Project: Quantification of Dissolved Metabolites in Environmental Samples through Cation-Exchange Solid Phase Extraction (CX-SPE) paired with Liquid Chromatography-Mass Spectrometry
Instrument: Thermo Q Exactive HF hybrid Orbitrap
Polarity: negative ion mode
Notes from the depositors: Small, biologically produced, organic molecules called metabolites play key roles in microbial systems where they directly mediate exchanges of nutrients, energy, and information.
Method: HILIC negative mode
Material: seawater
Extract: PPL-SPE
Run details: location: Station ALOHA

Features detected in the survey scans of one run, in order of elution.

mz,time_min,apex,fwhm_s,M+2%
185.046,11.42,7.3e4,32,-
153.030,11.42,3.9e4,17,-
157.011,11.43,7.3e4,14,-
122.071,11.43,4.7e4,23,-
148.113,11.43,4.5e4,20,-
80.011,11.45,2.2e5,281,-
203.056,11.45,1.8e5,25,-
160.062,11.45,9.5e4,5,-
99.055,11.45,7.4e4,210,-
117.020,11.45,4.9e4,13,-
145.983,11.45,4.8e4,269,-
219.088,11.45,4.2e4,22,-
122.054,11.45,4.1e4,9,-
297.154,11.45,4.1e4,90,-
132.039,11.45,4.0e4,10,-
167.053,11.45,3.8e4,75,-
104.034,11.47,3.8e4,16,-
350.045,11.48,4.5e4,26,-
113.060,11.48,4.1e4,32,-
373.024,11.51,9.7e4,16,-
164.065,11.51,3.8e4,9,-
84.044,11.53,5.0e4,96,-
93.020,11.53,4.9e4,21,-
61.010,11.55,4.3e4,22,-
94.004,11.58,7.8e4,26,-
233.067,11.58,4.6e4,82,-
115.050,11.60,4.5e4,62,-
211.912,11.60,4.1e4,16,-
212.015,11.61,5.6e4,13,-
61.036,11.63,8.4e4,8,-
78.973,11.63,4.6e4,18,-
90.009,11.64,2.6e5,10,-
121.040,11.64,2.5e5,17,-
149.046,11.64,2.3e5,26,-
93.008,11.64,2.2e5,5,-
96.056,11.64,2.1e5,28,-
173.046,11.64,2.0e5,72,-
202.073,11.64,1.8e5,16,-
116.024,11.64,1.8e5,18,-
160.051,11.64,1.6e5,7,-
119.024,11.64,1.5e5,17,-
134.072,11.64,1.5e5,16,-
141.000,11.64,1.3e5,43,-
120.019,11.64,1.1e5,6,-
89.013,11.64,1.1e5,30,-
161.083,11.64,1.1e5,25,-
156.056,11.64,1.0e5,8,-
164.082,11.64,9.9e4,25,-
150.030,11.64,9.8e4,13,-
196.063,11.64,9.7e4,8,-
162.078,11.64,9.4e4,9,-
76.003,11.64,8.9e4,12,-
188.057,11.64,8.5e4,17,-
135.030,11.64,8.1e4,6,-
176.083,11.64,8.0e4,13,-
155.035,11.64,7.6e4,17,-
230.105,11.64,7.3e4,9,-
199.074,11.64,6.7e4,12,-
205.073,11.64,6.6e4,13,-
229.084,11.64,5.9e4,34,-
169.051,11.64,5.7e4,15,-
93.045,11.64,5.4e4,68,-
223.074,11.64,5.2e4,13,-
201.089,11.64,5.1e4,16,-
164.065,11.64,5.1e4,8,-
132.020,11.64,4.9e4,26,-
162.030,11.64,4.9e4,45,-
141.030,11.64,4.8e4,12,-
255.100,11.64,4.7e4,66,-
172.051,11.64,4.6e4,49,-
252.101,11.64,4.5e4,17,-
227.105,11.64,4.5e4,7,-
126.030,11.64,4.4e4,27,-
139.062,11.64,4.3e4,10,-
227.303,11.64,4.3e4,25,-
172.070,11.64,4.3e4,59,-
187.074,11.64,4.3e4,28,-
240.089,11.64,4.2e4,29,-
230.068,11.64,4.2e4,36,-
190.062,11.64,4.0e4,18,-
204.089,11.66,7.2e4,13,-
79.029,11.66,6.1e4,22,-
94.997,11.66,5.5e4,17,-
148.062,11.66,5.4e4,5,-
232.084,11.66,4.2e4,22,-
149.035,11.66,4.1e4,12,-
61.002,11.68,2.2e5,7,-
187.025,11.68,3.8e4,21,-
310.903,11.69,1.3e5,56,-
283.629,11.69,4.7e4,279,-
212.877,11.71,5.5e4,22,-
211.277,11.71,5.3e4,34,-
256.915,11.71,4.6e4,52,-
171.029,11.73,9.5e4,14,-
94.963,11.73,4.8e4,22,-
111.019,11.74,1.4e5,30,-
76.987,11.74,7.7e4,7,-
218.068,11.74,6.2e4,28,-
212.132,11.76,6.1e4,63,-
78.973,11.76,4.8e4,14,-
